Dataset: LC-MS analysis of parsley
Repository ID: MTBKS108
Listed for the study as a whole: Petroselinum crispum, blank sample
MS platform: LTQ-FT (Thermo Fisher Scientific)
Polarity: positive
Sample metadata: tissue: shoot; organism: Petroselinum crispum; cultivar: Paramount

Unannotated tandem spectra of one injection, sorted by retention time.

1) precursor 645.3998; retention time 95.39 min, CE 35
m/z          intensidade
-------------------------
627.3896     1.00
609.4033     0.51
591.4921     0.12
571.3072     0.11
501.3839     0.11
433.2910     0.45
415.2716     0.30
397.2917     0.10
395.2763     0.20
377.3049     0.11
359.3145     0.24
341.3331     0.27
339.3007     0.13
323.2043     0.23
307.3192     0.10
305.2819     0.12
269.1568     0.29
267.2691     0.10

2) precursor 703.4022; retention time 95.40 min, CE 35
m/z          intensidade
-------------------------
541.3172     0.01
491.2593     1.00
453.2798     0.28

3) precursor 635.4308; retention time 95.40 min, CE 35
m/z          intensidade
-------------------------
618.2827     0.93
617.3118     1.00
599.4583     0.16
589.2122     0.13
577.3934     0.39
575.4991     0.38
573.3073     0.23
547.4208     0.10
445.3686     0.11
435.4206     0.13
429.2264     0.15
409.1268     0.10
361.2991     0.20
355.0715     0.11
353.3987     0.11
311.0128     0.11
305.0201     0.11
282.9968     0.11

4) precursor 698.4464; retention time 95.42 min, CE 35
m/z          intensidade
-------------------------
663.4460     0.10
662.7934     0.04
645.4188     0.42
627.5057     0.03
609.3268     0.02
519.4376     0.03
501.3309     1.00
483.4138     0.07
409.4230     0.03
307.3030     0.03
269.2440     0.01

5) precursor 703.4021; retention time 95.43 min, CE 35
m/z          intensidade
-------------------------
491.3182     1.00
453.2716     0.26

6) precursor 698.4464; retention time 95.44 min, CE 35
m/z          intensidade
-------------------------
683.6480     0.33
682.7209     0.29
681.6832     0.12
665.4307     0.18
664.3618     0.19
657.2037     0.14
647.5201     0.31
634.2997     0.39
616.1694     0.18
550.2098     0.13
547.4622     0.20
503.5023     1.00
502.4268     0.22
501.1149     0.23
469.4075     0.22
353.1125     0.13
350.3234     0.19
305.0096     0.13

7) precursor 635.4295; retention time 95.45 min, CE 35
m/z          intensidade
-------------------------
618.2740     1.00
617.2566     0.50
599.2761     0.10
577.5057     0.07
575.8021     0.10
574.9786     0.20
573.7223     0.09
563.3168     0.06
503.5073     0.07
479.4394     0.09
477.2438     0.06
436.2290     0.09
353.4098     0.09
347.2786     0.06
335.0580     0.08
323.2311     0.07
309.2890     0.10
292.7557     0.10

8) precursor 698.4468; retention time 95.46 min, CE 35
m/z          intensidade
-------------------------
680.3716     0.01
663.1794     0.14
645.3281     0.42
627.3564     0.04
519.5565     0.03
501.3858     1.00
483.4880     0.07
427.4008     0.01
413.3325     0.01
409.4111     0.03
391.4122     0.01
307.2942     0.03
269.2335     0.01

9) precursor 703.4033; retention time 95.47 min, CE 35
m/z          intensidade
-------------------------
541.4752     0.01
491.3249     1.00
453.2370     0.27

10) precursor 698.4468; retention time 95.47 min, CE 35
m/z          intensidade
-------------------------
683.5804     0.39
682.6995     0.22
682.0446     0.55
647.4105     1.00
640.5161     0.27
632.5333     0.19
612.3222     0.28
559.4606     0.21
532.3292     0.21
526.3284     0.53
503.6857     0.28
503.0459     0.49
501.2750     0.33
469.3224     0.35
384.0779     0.21
382.2581     0.23
265.0466     0.24
227.0279     0.21

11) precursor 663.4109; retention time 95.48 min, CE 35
m/z          intensidade
-------------------------
646.4564     1.00
645.6829     0.47
628.3206     0.51
606.5041     0.10
560.4973     0.12
544.7652     0.12
530.8039     0.11
520.3820     0.27
502.3470     0.51
501.2466     0.13
500.2950     0.16
496.3367     0.14
491.4230     0.11
488.3270     0.12
412.4633     0.17
354.6658     0.10
309.2597     0.15
308.3380     0.14

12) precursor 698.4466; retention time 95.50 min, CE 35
m/z          intensidade
-------------------------
663.1533     0.14
661.8843     0.01
645.4263     0.41
644.8173     0.03
627.3026     0.03
609.2296     0.02
519.3469     0.03
501.3720     1.00
483.4112     0.07
427.4664     0.01
413.2124     0.02
409.3949     0.03
307.2942     0.04
269.2394     0.01

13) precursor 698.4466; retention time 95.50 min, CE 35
m/z          intensidade
-------------------------
683.1520     0.94
665.4040     0.19
654.3709     0.23
647.4876     0.38
633.3022     0.20
569.2001     0.12
503.4416     1.00
502.3834     0.41
501.4739     0.22
482.4271     0.12
447.2845     0.11
432.7582     0.14
426.4876     0.11
378.0024     0.12
376.8046     0.15
348.9504     0.10
231.2144     0.14
224.7978     0.12

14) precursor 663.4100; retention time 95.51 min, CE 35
m/z          intensidade
-------------------------
646.4842     1.00
645.6863     0.43
628.4294     0.25
618.2308     0.16
610.5772     0.14
608.4162     0.20
607.6214     0.12
592.3266     0.26
550.9304     0.14
545.5099     0.11
502.4141     0.32
501.5417     0.41
478.4371     0.21
414.3542     0.10
412.3392     0.25
343.2536     0.11
267.1523     0.10
191.1703     0.13

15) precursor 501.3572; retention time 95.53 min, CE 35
m/z          intensidade
-------------------------
483.4056     0.99
465.5214     0.10
445.3903     0.21
427.4988     0.22
417.4929     0.09
409.4280     1.00
391.3878     0.43
389.3938     0.10
363.2523     0.09
353.3051     0.09
269.2407     0.11
255.0479     0.09
251.0677     0.12
215.2732     0.22
195.0673     0.44
173.0890     0.10
159.1268     0.30
147.0215     0.09

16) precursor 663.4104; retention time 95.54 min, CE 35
m/z          intensidade
-------------------------
646.3932     1.00
645.6677     0.13
628.4970     0.47
610.4749     0.28
608.4903     0.14
592.5551     0.20
536.7840     0.10
528.4697     0.06
502.5453     0.36
501.3898     0.12
484.5007     0.07
449.4502     0.08
433.4929     0.07
416.2795     0.10
398.1649     0.09
356.2002     0.06
291.1576     0.09
209.0557     0.08

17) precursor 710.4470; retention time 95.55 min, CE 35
m/z          intensidade
-------------------------
693.4907     0.09
691.9614     0.25
664.2763     0.09
650.6071     0.09
629.2139     0.08
598.5149     1.00
597.7098     0.86
577.6896     0.09
575.6420     0.08
567.1462     0.07
525.5638     0.08
509.1694     0.09
501.8989     0.12
499.7526     0.08
469.1656     0.09
436.2579     0.12
309.2457     0.14
272.0674     0.10

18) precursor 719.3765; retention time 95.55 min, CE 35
m/z          intensidade
-------------------------
702.5638     0.32
701.6086     0.17
685.2219     0.12
662.5524     0.08
621.4937     0.12
599.4623     0.08
589.4832     0.17
575.5533     0.08
535.5767     0.12
530.1588     0.14
511.6583     0.11
508.0956     0.14
507.2892     1.00
469.1926     0.46
463.2298     0.11
423.3667     0.10
346.4308     0.08
305.3571     0.11

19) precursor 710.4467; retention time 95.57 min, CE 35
m/z          intensidade
-------------------------
692.9795     0.13
691.8201     0.13
675.5207     0.08
674.8408     0.14
665.5307     0.08
664.6836     0.08
656.0527     0.10
651.6317     0.13
634.3701     0.08
628.8135     0.16
620.8464     0.13
603.4981     0.09
598.5351     1.00
597.5973     0.54
580.6953     0.17
538.5881     0.10
453.9518     0.08
325.7530     0.09

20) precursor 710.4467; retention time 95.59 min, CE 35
m/z          intensidade
-------------------------
693.2522     0.87
674.6589     0.63
650.7285     0.42
637.4316     0.48
635.5192     0.32
629.4762     0.39
623.0711     0.56
619.4638     0.37
599.8159     0.59
598.7239     1.00
597.5671     0.32
581.4870     0.41
545.3703     0.65
543.3135     0.32
453.2247     0.41
415.1968     0.32
409.4576     0.37
283.0789     0.33

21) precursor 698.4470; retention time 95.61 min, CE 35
m/z          intensidade
-------------------------
681.3859     0.18
680.5856     0.07
664.1989     0.21
646.5108     0.66
645.4586     0.38
639.1928     0.05
625.3865     0.07
611.4263     0.07
610.5645     0.07
609.9590     0.06
567.1523     0.08
503.4576     0.05
502.4880     1.00
501.4097     0.51
484.4156     0.05
483.3715     0.11
446.3415     0.05
417.6667     0.07

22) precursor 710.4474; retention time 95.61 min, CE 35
m/z          intensidade
-------------------------
693.3076     0.07
692.5769     0.22
675.1400     0.07
665.3962     0.07
649.8331     0.09
598.6413     1.00
597.6016     0.80
596.9991     0.30
575.5945     0.08
535.5801     0.11
530.9182     0.09
527.2561     0.08
507.0815     0.13
470.4467     0.19
460.5039     0.10
398.3770     0.08
377.1085     0.11
328.0911     0.13

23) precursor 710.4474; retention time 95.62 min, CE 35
m/z          intensidade
-------------------------
693.2744     1.00
679.3807     0.48
674.2357     0.32
667.4225     0.24
665.5640     0.32
652.4483     0.25
651.4084     0.33
628.2531     0.24
623.5248     0.39
599.6565     0.37
598.7884     0.33
581.5655     0.27
528.2281     0.45
527.3111     0.51
503.2112     0.38
422.2618     0.33
395.8021     0.27
236.0342     0.23

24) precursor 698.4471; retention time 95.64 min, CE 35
m/z          intensidade
-------------------------
681.6227     0.15
680.6017     0.07
664.1661     0.24
663.3886     0.12
646.4099     0.56
645.6619     0.26
641.3797     0.06
628.5759     0.09
585.3635     0.04
573.4716     0.05
569.1777     0.05
502.3766     1.00
501.4464     0.39
499.6051     0.04
484.6645     0.05
483.3586     0.04
477.3436     0.04
295.2723     0.04

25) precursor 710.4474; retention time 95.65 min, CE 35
m/z          intensidade
-------------------------
694.3476     0.35
693.4920     1.00
675.0443     0.32
651.5289     0.51
639.8293     0.33
625.7344     0.30
623.8745     0.25
599.6843     0.74
598.6459     0.42
521.3271     0.33
513.5383     0.41
483.3680     0.75
431.4967     0.30
425.3314     0.25
379.2794     0.35
375.2953     0.29
311.3113     0.30
268.7974     0.23

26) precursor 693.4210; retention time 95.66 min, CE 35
m/z          intensidade
-------------------------
675.6473     0.64
674.9266     1.00
660.2912     0.17
647.4893     0.24
633.2636     0.30
632.6168     0.23
615.5588     0.21
604.9568     0.23
589.2873     0.36
561.5519     0.30
533.0612     0.27
487.3867     0.24
481.5538     0.17
479.3403     0.23
475.4843     0.25
463.4865     0.35
251.0174     0.20
239.2286     0.27

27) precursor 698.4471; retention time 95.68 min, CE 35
m/z          intensidade
-------------------------
681.5789     0.21
664.1761     0.44
663.0005     0.15
646.8573     0.11
646.2543     0.66
645.3895     0.33
639.6102     0.20
631.3314     0.07
610.3695     0.08
581.7420     0.12
551.2618     0.12
525.2562     0.07
502.3871     1.00
501.4561     0.46
475.3676     0.08
451.3247     0.09
332.3311     0.07
283.1006     0.08

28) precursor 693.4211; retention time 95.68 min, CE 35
m/z          intensidade
-------------------------
675.4279     1.00
674.5040     0.80
673.8281     0.26
633.6295     0.95
630.7385     0.25
621.4561     0.34
619.5238     0.26
607.5769     0.24
593.8397     0.38
577.5210     0.24
573.4304     0.35
531.2391     0.26
520.5831     0.31
512.2408     0.27
493.3629     0.30
475.5461     0.43
449.2817     0.25
447.1490     0.35

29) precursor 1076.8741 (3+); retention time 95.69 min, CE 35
m/z          intensidade
-------------------------
1922.9421    0.39
1442.8881    0.69
1420.4984    0.47
1370.4606    0.48
1343.0958    0.38
1273.5614    0.69
1269.1432    0.74
1225.0078    0.53
1157.8174    0.47
1103.4055    0.65
1057.6316    0.38
1026.9500    0.38
1010.5043    1.00
953.4596     0.85
894.3130     0.64
884.2500     0.51
766.4457     0.42
763.9620     0.44

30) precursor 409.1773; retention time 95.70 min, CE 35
m/z          intensidade
-------------------------
391.3710     0.84
390.3305     1.00
380.2196     0.08
372.3639     0.12
353.2320     0.09
351.3525     0.44
350.3483     0.29
349.3531     0.29
332.2594     0.13
321.1147     0.47
319.2453     0.15
291.1900     0.12
265.0674     0.09
247.9762     0.08
224.9137     0.10
218.9381     0.08
201.0036     0.09
195.1920     0.11

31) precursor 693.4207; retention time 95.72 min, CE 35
m/z          intensidade
-------------------------
675.6151     1.00
674.6813     0.59
661.8189     0.27
633.4141     0.65
619.5507     0.28
605.3992     0.42
563.4625     0.24
521.4623     0.25
519.2242     0.31
511.7002     0.27
459.1676     0.26
433.1757     0.25
411.2909     0.26
375.4029     0.23
351.1957     0.26
309.0430     0.27
281.1916     0.24
247.0174     0.23

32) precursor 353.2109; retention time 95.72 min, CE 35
m/z          intensidade
-------------------------
335.2094     0.63
297.1864     0.25
283.2285     0.07
279.1156     0.13
271.2257     0.32
269.1213     0.39
257.2129     0.09
255.2190     1.00
253.0958     0.32
229.2414     0.07
225.2092     0.08
217.1387     0.07
215.0844     0.08
203.1934     0.97
191.1122     0.14
163.1313     0.22
151.0381     0.12
149.0787     0.06

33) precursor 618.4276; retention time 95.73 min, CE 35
m/z          intensidade
-------------------------
600.5287     1.00
582.3411     0.96
567.4088     0.26
490.4016     0.18
432.3035     0.15
414.5057     0.16
383.2972     0.35
337.3609     0.17
328.3666     0.13
311.1915     0.13
287.1304     0.12
285.0873     0.15
270.2487     0.18
255.1831     0.14
233.2308     0.22
225.1173     0.27
221.2655     0.14
209.1288     0.13

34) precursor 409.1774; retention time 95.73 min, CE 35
m/z          intensidade
-------------------------
391.4230     0.61
390.4314     1.00
367.0434     0.05
363.3661     0.16
353.1573     0.05
351.3459     0.23
350.3953     0.11
349.3206     0.19
348.3446     0.04
337.2795     0.05
335.3147     0.04
324.2321     0.04
321.2829     0.08
293.0114     0.10
277.0294     0.10
252.7811     0.09
239.0610     0.05
159.1505     0.07

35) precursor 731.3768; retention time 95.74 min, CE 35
m/z          intensidade
-------------------------
713.3510     0.71
703.7659     0.17
695.5278     0.21
676.8477     0.22
673.5220     0.65
671.5425     0.20
657.3217     0.14
619.3828     0.21
599.1682     0.25
569.2191     0.14
519.2850     0.14
517.3213     0.18
508.8934     0.14
507.3043     1.00
501.2822     0.16
491.4277     0.14
481.1806     0.28
469.3308     0.14

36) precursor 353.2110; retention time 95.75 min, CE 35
m/z          intensidade
-------------------------
335.2177     0.65
325.2001     0.06
297.1577     0.26
293.2990     0.06
279.1465     0.13
271.2466     0.31
269.2332     0.35
257.2309     0.06
255.1762     1.00
253.2449     0.28
229.2226     0.06
225.1172     0.10
215.1949     0.12
203.1280     0.90
190.9968     0.14
163.0984     0.20
151.0330     0.13
149.0933     0.10

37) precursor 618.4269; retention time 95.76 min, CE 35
m/z          intensidade
-------------------------
601.2874     0.10
600.2714     1.00
582.3652     0.74
567.3423     0.17
564.4963     0.14
560.4567     0.11
432.4052     0.11
414.2300     0.24
286.1182     0.11
285.1666     0.15
255.2645     0.25
233.1419     0.19
225.0594     0.11
223.2032     0.14
221.1574     0.14
209.1145     0.12
207.2072     0.11
197.0471     0.13

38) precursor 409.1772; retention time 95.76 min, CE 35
m/z          intensidade
-------------------------
391.4032     0.74
390.4387     1.00
372.4254     0.08
367.3752     0.06
363.0912     0.09
362.4286     0.07
351.2238     0.30
348.6625     0.30
332.1363     0.06
325.3640     0.11
324.2097     0.07
321.1928     0.08
310.8211     0.13
293.1625     0.08
265.1640     0.15
179.1652     0.07
177.1660     0.06
141.0388     0.07

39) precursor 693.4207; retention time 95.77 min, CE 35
m/z          intensidade
-------------------------
677.4446     0.14
676.4384     1.00
675.3427     0.44
663.6049     0.15
658.7330     0.27
648.3847     0.17
641.5168     0.21
636.7881     0.25
635.5327     0.24
634.4573     0.26
633.6379     0.18
632.5963     0.19
605.5784     0.21
594.6830     0.23
535.4388     0.24
505.3813     0.15
490.7418     0.13
468.3303     0.15

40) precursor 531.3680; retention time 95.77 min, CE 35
m/z          intensidade
-------------------------
513.4050     1.00
501.3882     0.10
489.6959     0.05
473.3173     0.19
469.1838     0.06
457.6532     0.09
456.9542     0.05
449.1274     0.06
447.1185     0.06
443.3217     0.08
439.3685     0.11
433.0443     0.08
431.3336     0.10
421.3377     0.12
399.2111     0.08
305.3549     0.10
267.1895     0.09
191.1295     0.06

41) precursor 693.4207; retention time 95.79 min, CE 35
m/z          intensidade
-------------------------
676.7504     0.79
675.4702     0.87
663.3817     1.00
658.5247     0.41
633.2745     0.67
609.3066     0.31
603.7701     0.44
596.4162     0.65
564.3455     0.42
518.7014     0.30
477.4626     0.32
448.9865     0.31
419.1463     0.63
413.4046     0.31
387.3595     0.34
375.2414     0.40
357.3788     0.40
335.4128     0.38

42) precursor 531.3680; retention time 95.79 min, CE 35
m/z          intensidade
-------------------------
513.3774     1.00
501.3307     0.10
495.1807     0.37
487.3646     0.13
485.3254     0.09
473.3329     0.13
457.1942     0.13
433.2206     0.12
421.4179     0.11
399.4423     0.10
395.1281     0.09
393.4830     0.09
367.1271     0.24
361.1992     0.10
307.0652     0.09
299.2085     0.16
279.1339     0.15
221.1796     0.08

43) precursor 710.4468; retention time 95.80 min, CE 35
m/z          intensidade
-------------------------
701.9596     0.34
695.0521     0.34
694.0739     0.91
663.3238     0.40
647.5723     0.40
625.4973     0.42
619.6225     1.00
539.6335     0.59
520.5898     0.60
515.6956     0.36
515.0788     0.77
511.5089     0.39
453.9752     0.34
423.1683     0.99
391.3416     0.33
382.1910     0.52
349.2889     0.43
254.9361     0.39

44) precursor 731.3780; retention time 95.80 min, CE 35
m/z          intensidade
-------------------------
713.6168     0.42
712.5065     0.19
684.9765     0.17
677.4328     0.46
673.4232     0.15
671.3955     0.30
670.5391     0.20
644.9811     0.15
643.4279     0.26
619.5190     0.31
559.4991     0.18
548.2965     0.23
533.3641     0.31
507.1559     1.00
501.3434     0.42
465.3837     0.32
407.1414     0.22
253.0811     0.16

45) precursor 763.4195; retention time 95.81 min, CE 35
m/z          intensidade
-------------------------
745.4979     0.35
728.4754     0.32
704.9979     0.50
703.4227     1.00
689.1351     0.70
675.4798     0.39
659.3397     0.65
633.0630     0.30
592.3010     0.42
565.5252     0.30
515.5169     0.49
503.5353     0.61
491.2200     0.49
433.1069     0.37
420.8311     0.31
371.1888     0.27
331.2162     0.31
306.9985     0.28

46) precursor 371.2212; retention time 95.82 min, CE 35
m/z          intensidade
-------------------------
353.1225     1.00
325.3905     0.04
297.0638     0.06
279.3023     0.03
271.1628     0.17
269.1654     0.05
255.0451     0.06
253.0732     0.11
231.1864     0.03
221.2164     0.03
205.1602     0.09
203.0644     0.09
191.1024     0.07
189.1405     0.03
165.0457     0.23
151.0462     0.04
149.0265     0.14
133.1346     0.03

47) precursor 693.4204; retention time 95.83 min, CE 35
m/z          intensidade
-------------------------
685.0709     0.56
677.1104     0.56
676.3707     1.00
675.5167     0.60
663.3964     0.76
658.6848     0.80
620.3715     0.31
608.6861     0.39
593.0200     0.57
578.5350     0.37
561.7899     0.30
551.6220     0.32
522.6506     0.39
521.0077     0.52
506.3560     0.69
505.4334     0.49
467.6665     0.29
458.3846     0.37

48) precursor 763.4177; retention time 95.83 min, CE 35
m/z          intensidade
-------------------------
745.2000     1.00
727.3631     0.37
705.3538     0.45
701.6362     0.35
663.8840     0.44
655.4626     0.37
631.8718     0.38
591.3323     0.39
581.1976     0.41
551.3738     0.37
523.2315     0.39
513.1279     0.34
474.8155     0.33
461.2833     0.30
443.3759     0.34
441.1829     0.47
407.1569     0.64
329.3354     0.52

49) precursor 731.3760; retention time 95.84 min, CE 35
m/z          intensidade
-------------------------
713.4727     0.42
712.6591     0.19
710.7327     0.16
694.8422     0.35
677.3179     0.33
671.7093     0.28
645.3309     0.18
631.4952     0.22
601.8675     0.13
559.5023     0.13
517.4418     0.16
507.1899     1.00
501.3994     0.33
481.2786     0.48
471.3459     0.14
415.3235     0.16
361.4046     0.13
309.2910     0.17

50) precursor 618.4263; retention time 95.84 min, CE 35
m/z          intensidade
-------------------------
600.4781     0.76
599.5913     0.16
582.4556     1.00
567.6006     0.15
564.4122     0.16
549.5062     0.18
490.3050     0.21
432.3377     0.15
399.2509     0.17
383.3478     0.24
360.2576     0.26
299.3072     0.17
255.2072     0.26
237.2752     0.23
233.0818     0.44
225.0537     0.25
220.9746     0.22
211.0598     0.15

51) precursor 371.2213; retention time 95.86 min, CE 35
m/z          intensidade
-------------------------
355.1111     0.06
353.2391     1.00
335.2302     0.06
313.2060     0.05
297.1232     0.09
271.0832     0.27
269.2488     0.10
259.1498     0.06
255.2021     0.08
253.2556     0.06
231.1955     0.07
221.2278     0.07
205.1212     0.06
203.1247     0.09
191.1413     0.08
165.1247     0.34
151.0461     0.07
149.0505     0.11

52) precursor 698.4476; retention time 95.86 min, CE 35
m/z          intensidade
-------------------------
681.4766     0.01
680.5381     0.02
679.0457     0.02
663.2718     0.09
661.6599     0.01
645.2840     0.47
627.3677     0.03
624.2761     0.02
609.6165     0.03
600.6326     0.02
541.3970     0.02
501.3814     1.00
413.2477     0.02
407.7686     0.01
399.2268     0.01
310.1702     0.01
307.1947     0.04
269.2014     0.04

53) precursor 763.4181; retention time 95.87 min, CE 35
m/z          intensidade
-------------------------
744.3448     0.63
731.7139     0.36
727.6314     0.25
717.4548     0.28
707.6608     0.31
705.1172     0.53
703.6811     1.00
702.8818     0.83
701.6622     0.26
633.1342     0.23
631.7452     0.28
577.3434     0.59
553.0040     0.26
517.6309     0.38
507.2142     0.27
428.9694     0.25
371.0731     0.28
309.1358     0.33

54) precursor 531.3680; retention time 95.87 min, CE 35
m/z          intensidade
-------------------------
513.3664     1.00
495.5065     0.11
473.2425     0.17
457.1990     0.16
447.1754     0.16
443.7411     0.21
443.1302     0.14
421.3324     0.10
415.1554     0.11
399.4265     0.16
380.3167     0.09
329.3652     0.09
315.3902     0.09
296.3641     0.09
287.2405     0.09
283.0562     0.11
281.0340     0.09
255.2440     0.09

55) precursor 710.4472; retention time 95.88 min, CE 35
m/z          intensidade
-------------------------
694.6841     1.00
693.8804     0.41
682.7263     0.41
646.7410     0.37
596.9686     0.39
595.4957     0.32
584.4125     0.46
554.4422     0.54
528.3410     0.30
515.3798     0.58
494.4859     0.32
489.5127     0.39
470.0068     0.59
370.2047     0.40
328.0286     0.30
301.1179     0.43
283.1049     0.40
263.1034     0.30

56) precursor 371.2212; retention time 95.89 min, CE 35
m/z          intensidade
-------------------------
353.3240     1.00
352.7071     0.17
335.1496     0.05
325.1698     0.04
273.1241     0.04
271.1877     0.17
269.1880     0.07
255.2479     0.08
253.2458     0.08
229.1863     0.03
221.1315     0.05
205.0759     0.08
203.1656     0.13
191.1415     0.06
165.0433     0.29
151.1331     0.05
148.9663     0.11
133.0726     0.03

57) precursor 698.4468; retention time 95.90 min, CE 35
m/z          intensidade
-------------------------
680.2763     0.06
663.3730     0.10
662.4802     0.04
645.3382     0.42
639.4196     0.02
627.4520     0.03
619.5738     0.02
609.6664     0.03
599.4247     0.02
518.9657     0.02
501.3676     1.00
483.2332     0.07
447.4899     0.02
413.4535     0.02
409.3048     0.04
377.1266     0.02
307.1583     0.02
269.2884     0.02

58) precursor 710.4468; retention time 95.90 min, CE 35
m/z          intensidade
-------------------------
695.5579     0.20
693.4830     0.89
684.5214     0.44
677.7147     0.26
641.2358     0.21
635.0336     0.36
624.1318     0.47
599.4148     0.38
563.4557     0.56
524.1536     0.20
515.3610     0.28
504.1707     0.38
501.2678     1.00
495.2855     0.42
480.4669     0.31
447.3143     0.32
318.3549     0.19
288.0513     0.24

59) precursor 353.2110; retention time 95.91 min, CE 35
m/z          intensidade
-------------------------
336.3038     1.00
313.2124     0.05
308.0042     0.04
280.1671     0.05
272.1308     0.22
269.9793     0.19
257.2639     0.05
256.2969     0.50
255.0874     0.27
254.1455     0.14
253.1203     0.04
226.1408     0.04
215.1108     0.08
204.2239     0.40
203.0845     0.25
186.0476     0.05
164.1375     0.08
151.0441     0.08

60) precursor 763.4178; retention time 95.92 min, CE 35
m/z          intensidade
-------------------------
746.0858     1.00
734.4866     0.38
732.5585     0.26
716.2771     0.50
709.7429     0.29
703.7333     0.30
676.9012     0.35
663.7643     0.29
632.1920     0.52
614.5314     0.43
613.1829     0.53
600.6899     0.30
580.1467     0.46
497.3329     0.32
491.0550     0.44
453.1076     0.39
420.1237     0.31
309.1901     0.49

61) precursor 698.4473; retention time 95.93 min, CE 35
m/z          intensidade
-------------------------
680.4847     0.05
679.4547     0.02
663.3586     0.13
662.5646     0.02
645.3961     0.57
637.7133     0.02
627.5092     0.06
610.3867     0.02
599.4437     0.02
579.2906     0.02
501.4228     1.00
483.3947     0.06
427.3997     0.02
409.2754     0.05
395.2316     0.03
391.4218     0.03
317.3257     0.02
306.9816     0.02

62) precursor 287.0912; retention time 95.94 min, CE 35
m/z          intensidade
-------------------------
202.9763     1.00
200.9885     0.02

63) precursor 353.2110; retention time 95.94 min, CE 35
m/z          intensidade
-------------------------
336.2414     1.00
326.3765     0.12
313.2523     0.07
298.2094     0.14
294.2466     0.09
280.1533     0.09
272.1970     0.05
270.0767     0.17
256.1854     0.44
255.1378     0.15
253.9867     0.20
216.2440     0.04
215.1764     0.04
204.1260     0.17
203.1402     0.17
191.1765     0.04
164.1429     0.08
151.0703     0.06

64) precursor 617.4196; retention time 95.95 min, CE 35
m/z          intensidade
-------------------------
599.3893     1.00
581.4611     0.16
575.6014     0.06
559.4155     0.14
557.5494     0.06
529.4549     0.06
499.4056     0.08
485.1693     0.05
481.4052     0.07
431.3639     0.19
429.3465     0.06
413.2321     0.05
397.2502     0.05
389.1954     0.08
363.1795     0.05
349.2319     0.06
331.3618     0.07
255.1201     0.05

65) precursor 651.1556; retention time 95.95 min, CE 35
m/z          intensidade
-------------------------
633.3464     0.02
632.5831     0.01
590.5932     0.01
565.0031     0.07
519.0391     0.55
501.2850     0.01
475.1526     0.03
457.2510     0.02
433.0602     0.06
403.2432     0.03
367.2198     0.01
271.0425     1.00

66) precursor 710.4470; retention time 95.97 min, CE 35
m/z          intensidade
-------------------------
692.8735     0.13
691.4406     0.28
674.5358     0.09
607.5474     0.06
598.5848     0.84
597.4636     1.00
593.7742     0.04
591.3121     0.05
586.7197     0.04
571.5414     0.05
530.8749     0.05
519.2516     0.05
516.7330     0.04
507.4439     0.04
481.3349     0.06
452.9780     0.05
437.1838     0.07
425.1138     0.04

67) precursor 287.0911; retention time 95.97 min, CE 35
m/z          intensidade
-------------------------
202.9619     1.00
200.9495     0.02

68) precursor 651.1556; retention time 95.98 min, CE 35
m/z          intensidade
-------------------------
633.4952     0.01
632.7343     0.03
565.0297     0.05
519.1213     0.67
501.1113     0.02
475.1349     0.03
457.1701     0.03
433.0015     0.06
403.2632     0.02
313.2950     0.01
271.0908     1.00

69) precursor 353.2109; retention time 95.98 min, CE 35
m/z          intensidade
-------------------------
336.3210     1.00
326.2547     0.16
312.3649     0.04
298.2332     0.10
280.2267     0.05
272.2147     0.13
270.2631     0.12
258.0849     0.04
256.2431     0.32
255.2291     0.13
254.1497     0.11
253.1622     0.07
204.1659     0.31
203.2302     0.19
163.0633     0.06
152.1221     0.04
151.0275     0.06
149.0444     0.04

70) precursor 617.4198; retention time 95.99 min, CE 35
m/z          intensidade
-------------------------
599.3303     1.00
581.6276     0.04
575.3423     0.08
559.5786     0.10
557.5076     0.04
555.0944     0.04
523.1702     0.05
499.2675     0.04
449.4401     0.06
391.4442     0.06
377.3281     0.06
365.3507     0.04
297.1409     0.04
289.2161     0.04
275.0271     0.05
263.1707     0.04
223.2425     0.04
220.9792     0.04

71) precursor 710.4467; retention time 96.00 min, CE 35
m/z          intensidade
-------------------------
692.7488     0.14
691.4412     0.27
678.9088     0.08
673.4998     0.15
657.2386     0.07
649.1984     0.08
598.6121     0.85
597.5373     1.00
576.2510     0.06
537.4203     0.06
533.5341     0.07
520.5157     0.07
491.2504     0.12
477.2763     0.06
452.9643     0.09
395.2338     0.07
341.1397     0.08
251.2805     0.11

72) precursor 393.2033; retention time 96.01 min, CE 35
m/z          intensidade
-------------------------
378.2888     1.00
375.1798     0.33
365.2354     0.05
360.1676     0.03
357.1778     0.03
351.3321     0.02
349.3321     0.01
335.2777     0.04
323.1888     0.02
311.2416     0.02
309.3031     0.02
295.1996     0.03
279.2437     0.02
226.1036     0.09
211.0780     0.01
203.0851     0.04
190.1403     0.02
188.8432     0.02

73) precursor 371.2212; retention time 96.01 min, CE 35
m/z          intensidade
-------------------------
356.2870     0.05
355.1609     0.08
354.3189     1.00
341.0735     0.05
330.2697     0.05
312.0858     0.04
298.1838     0.03
283.1785     0.08
271.1246     0.06
244.2211     0.04
222.2239     0.06
221.0259     0.04
210.1111     0.03
204.0534     0.08
203.2237     0.04
191.1159     0.03
166.1103     0.04
165.0888     0.04

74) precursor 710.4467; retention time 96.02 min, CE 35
m/z          intensidade
-------------------------
693.1024     0.99
679.2219     0.84
677.4720     0.55
653.5812     0.53
651.4157     0.71
637.6539     0.42
623.2088     0.50
599.7294     1.00
598.5586     0.55
543.1199     0.46
537.3130     0.43
521.3090     0.44
505.3307     0.65
500.1829     0.35
477.4464     0.40
409.1895     0.50
379.1907     0.68
375.2894     0.34
